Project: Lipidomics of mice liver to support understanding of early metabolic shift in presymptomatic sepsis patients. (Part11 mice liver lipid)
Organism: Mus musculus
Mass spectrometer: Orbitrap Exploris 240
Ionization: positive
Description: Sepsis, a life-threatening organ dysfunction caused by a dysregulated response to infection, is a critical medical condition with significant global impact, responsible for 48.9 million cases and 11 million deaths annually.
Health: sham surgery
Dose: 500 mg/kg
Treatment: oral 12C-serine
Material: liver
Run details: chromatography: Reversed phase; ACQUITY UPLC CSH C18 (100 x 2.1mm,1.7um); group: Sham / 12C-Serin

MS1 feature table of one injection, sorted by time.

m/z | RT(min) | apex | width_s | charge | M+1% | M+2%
1204.314 | 14.62 | 3.6e5 | 4 | 1 | 110 | -
1262.364 | 14.62 | 2.9e5 | 5 | 1 | 92 | 89
662.645 | 14.62 | 2.3e5 | 5 | 1 | 43 | -
684.627 | 14.62 | 2.3e5 | 4 | 1 | 45 | -
709.718 | 14.65 | 6.9e5 | 4 | 1 | 54 | 10
618.619 | 14.65 | 6.4e5 | 4 | 1 | 41 | 11
674.585 | 14.65 | 3.5e5 | 4 | 1 | 39 | -
1056.276 | 14.65 | 1.9e5 | 5 | - | - | -
1484.434 | 14.66 | 7.0e5 | 4 | 1 | 113 | -
1058.275 | 14.66 | 1.9e5 | 3 | 1 | 73 | -
245.100 | 14.66 | 1.6e5 | 134 | - | - | -
704.515 | 14.66 | 1.5e5 | 9 | - | - | -
832.240 | 14.66 | 1.5e5 | 5 | 1 | 47 | -
1498.464 | 14.67 | 1.4e6 | 4 | 1 | 111 | -
1470.427 | 14.67 | 7.9e5 | 4 | 1 | 136 | -
1464.331 | 14.67 | 4.2e5 | 4 | 1 | 106 | 95
1483.427 | 14.67 | 3.3e5 | 4 | - | - | -
1463.330 | 14.67 | 2.5e5 | 4 | - | - | -
1444.639 | 14.67 | 2.4e5 | 3 | - | - | -
1444.212 | 14.67 | 2.3e5 | 3 | - | - | -
1443.165 | 14.67 | 2.1e5 | 3 | 1 | 125 | 89
1469.424 | 14.67 | 2.0e5 | 4 | - | - | -
1144.347 | 14.73 | 1.0e6 | 3 | 1 | 98 | 102
904.760 | 14.74 | 4.8e5 | 8 | 1 | 56 | 31
909.716 | 14.74 | 3.9e5 | 8 | 1 | 61 | 38
925.689 | 14.74 | 2.2e5 | 8 | 1 | 82 | 49
1009.365 | 14.75 | 4.2e5 | 4 | 1 | 90 | 45
1008.364 | 14.75 | 3.7e5 | 4 | - | - | -
341.305 | 14.75 | 2.4e5 | 4 | - | - | -
960.822 | 14.75 | 2.0e5 | 6 | 1 | 80 | 40
932.789 | 14.75 | 1.9e5 | 6 | 1 | 58 | -
846.293 | 14.75 | 1.8e5 | 6 | - | - | -
607.566 | 14.76 | 1.1e6 | 4 | 1 | 40 | 8
1272.128 | 14.76 | 1.1e6 | 3 | 1 | 87 | 33
684.651 | 14.76 | 6.6e5 | 4 | 1 | 51 | 10
670.634 | 14.76 | 6.4e5 | 4 | 1 | 40 | -
715.544 | 14.76 | 3.4e5 | 4 | 1 | 43 | -
930.776 | 14.76 | 2.8e5 | 7 | 1 | 66 | -
698.666 | 14.76 | 2.5e5 | 4 | 1 | 71 | -
705.518 | 14.76 | 2.1e5 | 4 | 1 | 48 | -
625.577 | 14.76 | 2.1e5 | 4 | - | - | -
935.732 | 14.76 | 2.0e5 | 7 | 1 | 61 | 30
847.293 | 14.76 | 1.7e5 | 5 | - | - | -
848.292 | 14.76 | 1.6e5 | 4 | 1 | 52 | -
694.634 | 14.77 | 3.1e5 | 5 | 1 | 57 | -
668.619 | 14.78 | 2.5e5 | 5 | 1 | 40 | -
673.575 | 14.80 | 2.9e5 | 5 | 1 | 46 | -
1208.292 | 14.83 | 4.4e5 | 6 | - | - | -
1303.420 | 14.83 | 2.7e5 | 3 | 1 | 122 | -
798.639 | 14.83 | 1.9e5 | 5 | 1 | 77 | -
1284.323 | 14.83 | 1.7e5 | 3 | 1 | 92 | 69
913.746 | 14.83 | 1.6e5 | 6 | 1 | 66 | -
1319.456 | 14.84 | 9.3e5 | 4 | 1 | 123 | 77
1318.455 | 14.84 | 6.8e5 | 4 | - | - | -
802.389 | 14.84 | 2.9e5 | 4 | 1 | 39 | -
1290.417 | 14.84 | 2.6e5 | 4 | 1 | 102 | 86
1370.182 | 14.84 | 2.5e5 | 3 | 1 | 62 | 46
1326.321 | 14.84 | 2.2e5 | 6 | - | - | -
1368.184 | 14.84 | 1.5e5 | 3 | 1 | 108 | -
1458.232 | 14.85 | 3.0e5 | 11 | 1 | 131 | -
684.614 | 14.87 | 3.0e5 | 14 | 1 | 45 | -
738.616 | 14.87 | 2.9e5 | 4 | 1 | 54 | -
1278.333 | 14.87 | 2.3e5 | 3 | 1 | 95 | -
689.569 | 14.87 | 1.5e5 | 6 | 1 | 41 | -
980.279 | 14.88 | 7.1e5 | 4 | 1 | 96 | 87
723.734 | 14.90 | 1.1e6 | 4 | 1 | 56 | 16
632.634 | 14.90 | 1.0e6 | 4 | 1 | 46 | -
688.601 | 14.90 | 4.8e5 | 4 | 1 | 48 | -
709.719 | 14.90 | 2.1e5 | 4 | 1 | 54 | -
964.337 | 14.92 | 2.2e5 | 4 | 1 | 85 | 89
753.546 | 14.93 | 4.0e5 | 7 | 1 | 51 | -
786.701 | 14.93 | 3.7e5 | 21 | 1 | 55 | -
732.617 | 14.94 | 8.4e5 | 7 | 1 | 45 | 18
1308.216 | 14.94 | 6.4e5 | 4 | 1 | 119 | -
788.678 | 14.94 | 4.8e5 | 21 | 1 | 60 | 21
800.716 | 14.94 | 4.5e5 | 19 | 1 | 68 | -
757.648 | 14.94 | 2.9e5 | 8 | - | - | -
1364.279 | 14.94 | 2.3e5 | 4 | 1 | 113 | -
1146.325 | 14.95 | 1.5e5 | 6 | 1 | 97 | 106
834.587 | 14.96 | 9.2e5 | 4 | 1 | 41 | -
854.703 | 14.96 | 4.5e5 | 3 | 1 | 63 | -
819.618 | 14.96 | 3.5e5 | 3 | - | - | -
816.603 | 14.96 | 2.6e5 | 5 | - | - | -
1400.266 | 14.97 | 2.9e5 | 16 | 1 | 70 | 55
1218.365 | 14.98 | 5.7e5 | 4 | 1 | 116 | -
736.644 | 14.99 | 2.1e5 | 5 | 1 | 58 | -
741.600 | 14.99 | 1.5e5 | 3 | - | - | -
927.703 | 15.02 | 2.1e5 | 6 | - | - | -
962.839 | 15.02 | 1.6e5 | 7 | 1 | 70 | -
620.707 | 15.02 | 1.6e5 | 3 | - | - | -
934.804 | 15.02 | 1.5e5 | 7 | 1 | 44 | -
911.730 | 15.03 | 3.6e5 | 7 | 1 | 69 | -
906.775 | 15.04 | 4.9e5 | 7 | 1 | 59 | -
1083.383 | 15.04 | 3.9e5 | 4 | 1 | 82 | 61
1082.383 | 15.04 | 3.2e5 | 3 | - | - | -
1398.267 | 15.04 | 2.2e5 | 14 | - | - | -
908.788 | 15.05 | 2.7e5 | 10 | - | - | -
932.790 | 15.05 | 2.7e5 | 6 | 1 | 48 | -
788.478 | 15.05 | 2.4e5 | 5 | - | - | -
1393.474 | 15.06 | 8.1e5 | 4 | 1 | 109 | 83
1392.472 | 15.06 | 5.1e5 | 4 | - | - | -
755.550 | 15.06 | 1.9e5 | 6 | - | - | -
832.606 | 15.06 | 1.8e5 | 5 | - | - | -
869.146 | 15.06 | 1.6e5 | 4 | - | - | -
521.327 | 15.06 | 1.6e5 | 9 | - | - | -
724.536 | 15.06 | 1.5e5 | 8 | - | - | -
838.669 | 15.07 | 7.0e5 | 4 | - | - | -
203.086 | 15.07 | 5.0e5 | 4 | - | - | -
826.670 | 15.07 | 3.7e5 | 4 | 1 | 53 | -
740.221 | 15.07 | 2.0e5 | 9 | - | - | -
716.524 | 15.07 | 2.0e5 | 5 | - | - | -
616.463 | 15.07 | 1.9e5 | 30 | - | - | -
701.527 | 15.07 | 1.9e5 | 6 | 3 | 125 | -
1366.438 | 15.07 | 1.8e5 | 3 | - | - | -
920.311 | 15.07 | 1.8e5 | 5 | 1 | 89 | 108
734.048 | 15.07 | 1.8e5 | 3 | - | - | -
896.747 | 15.07 | 1.7e5 | 5 | - | - | -
790.585 | 15.07 | 1.7e5 | 6 | 1 | 50 | -
753.062 | 15.07 | 1.7e5 | 8 | - | - | -
937.747 | 15.07 | 1.6e5 | 9 | - | - | -
645.491 | 15.07 | 1.6e5 | 5 | - | - | -
778.915 | 15.07 | 1.6e5 | 9 | - | - | -
1364.438 | 15.07 | 1.5e5 | 3 | - | - | -
1403.264 | 15.07 | 1.5e5 | 9 | - | - | -
839.669 | 15.08 | 7.1e5 | 5 | - | - | -
759.570 | 15.08 | 3.3e5 | 3 | - | - | -
774.567 | 15.08 | 2.7e5 | 6 | - | - | -
1378.442 | 15.08 | 2.1e5 | 3 | - | - | -
882.732 | 15.08 | 2.1e5 | 4 | 1 | 66 | -
936.566 | 15.08 | 1.8e5 | 11 | - | - | -
732.544 | 15.08 | 1.7e5 | 4 | - | - | -
927.189 | 15.08 | 1.6e5 | 7 | - | - | -
368.425 | 15.08 | 1.5e5 | 54 | - | - | -
745.548 | 15.09 | 1.6e5 | 8 | - | - | -
853.680 | 15.11 | 5.7e5 | 6 | - | - | -
783.578 | 15.11 | 1.8e5 | 3 | - | - | -
1353.352 | 15.12 | 1.6e5 | 3 | - | - | -
269.226 | 15.13 | 7.0e5 | 4 | 1 | 23 | -
1399.268 | 15.13 | 2.6e5 | 17 | - | - | -
552.490 | 15.13 | 2.5e5 | 4 | - | - | -
875.652 | 15.13 | 2.5e5 | 4 | 1 | 37 | -
1250.248 | 15.13 | 2.1e5 | 7 | 1 | 74 | -
926.760 | 15.13 | 2.0e5 | 3 | 1 | 59 | -
1248.250 | 15.13 | 1.9e5 | 7 | 1 | 88 | -
1055.298 | 15.16 | 4.9e5 | 4 | 1 | 92 | 68
1054.297 | 15.16 | 4.6e5 | 4 | - | - | -
1445.945 | 15.16 | 3.5e5 | 4 | 1 | 73 | 42
1440.991 | 15.17 | 8.6e5 | 5 | 1 | 86 | 40
757.649 | 15.19 | 4.9e5 | 5 | - | - | -
992.882 | 15.19 | 2.0e5 | 3 | 1 | 64 | -
1471.960 | 15.21 | 1.1e6 | 5 | 1 | 92 | 44
1449.979 | 15.21 | 5.4e5 | 3 | 1 | 82 | 40
1293.385 | 15.21 | 4.0e5 | 4 | 1 | 91 | 87
1292.384 | 15.21 | 2.9e5 | 4 | - | - | -
941.781 | 15.21 | 1.9e5 | 5 | 1 | 42 | -
944.828 | 15.21 | 1.6e5 | 7 | 1 | 55 | -
1493.938 | 15.22 | 2.9e5 | 5 | 1 | 85 | 41
675.591 | 15.22 | 2.7e5 | 4 | 1 | 51 | -
936.822 | 15.22 | 2.5e5 | 7 | 1 | 68 | -
670.634 | 15.22 | 1.5e5 | 4 | - | - | -
888.768 | 15.22 | 1.5e5 | 7 | 1 | 54 | -
964.852 | 15.23 | 2.0e5 | 5 | 1 | 40 | -
841.748 | 15.24 | 4.6e5 | 3 | 2 | 125 | -
841.246 | 15.25 | 2.4e5 | 4 | - | - | -
966.755 | 15.26 | 4.0e5 | 4 | 1 | 68 | -
971.711 | 15.26 | 2.4e5 | 4 | 1 | 80 | 34
908.792 | 15.26 | 1.7e5 | 8 | 1 | 59 | -
913.746 | 15.26 | 1.7e5 | 9 | - | - | -
1466.493 | 15.27 | 4.0e5 | 3 | 1 | 140 | -
1493.022 | 15.27 | 2.8e5 | 5 | 1 | 76 | 34
987.684 | 15.27 | 2.5e5 | 4 | 1 | 84 | 31
1452.458 | 15.28 | 2.3e5 | 3 | 1 | 88 | 81
1156.401 | 15.29 | 2.4e5 | 3 | 1 | 103 | 102
867.727 | 15.29 | 1.5e5 | 13 | 1 | 47 | -
717.601 | 15.31 | 1.6e5 | 9 | 1 | 49 | -
916.739 | 15.32 | 4.0e5 | 10 | 1 | 68 | -
921.695 | 15.32 | 3.1e5 | 9 | 1 | 54 | -
712.645 | 15.32 | 2.7e5 | 13 | 1 | 47 | -
937.668 | 15.33 | 2.6e5 | 5 | 1 | 68 | -
887.653 | 15.34 | 1.6e5 | 13 | - | - | -
871.679 | 15.34 | 1.5e5 | 7 | - | - | -
963.684 | 15.36 | 8.2e5 | 5 | 1 | 71 | 29
998.817 | 15.36 | 4.5e5 | 5 | 1 | 72 | 28
984.800 | 15.36 | 2.6e5 | 5 | 1 | 69 | 33
942.754 | 15.37 | 1.4e6 | 5 | 1 | 71 | 26
947.710 | 15.37 | 7.8e5 | 5 | 1 | 72 | 27
970.786 | 15.37 | 2.3e5 | 7 | 1 | 72 | -
992.772 | 15.39 | 8.4e5 | 4 | 1 | 66 | 27
1013.699 | 15.39 | 5.7e5 | 4 | 1 | 75 | 33
997.727 | 15.39 | 4.9e5 | 4 | 1 | 82 | 32
1443.006 | 15.39 | 2.8e5 | 5 | 1 | 84 | 49
926.760 | 15.39 | 2.5e5 | 4 | 1 | 53 | -
870.696 | 15.39 | 2.1e5 | 4 | - | - | -
1048.835 | 15.39 | 2.0e5 | 4 | 1 | 87 | -
1034.819 | 15.39 | 1.8e5 | 4 | 1 | 80 | -
875.652 | 15.39 | 1.8e5 | 7 | 1 | 39 | -
1366.405 | 15.40 | 1.7e5 | 3 | 1 | 124 | -
878.756 | 15.42 | 1.2e6 | 4 | 2 | 126 | -
878.255 | 15.42 | 6.4e5 | 4 | - | - | -
1128.315 | 15.42 | 3.6e5 | 4 | 1 | 101 | 106
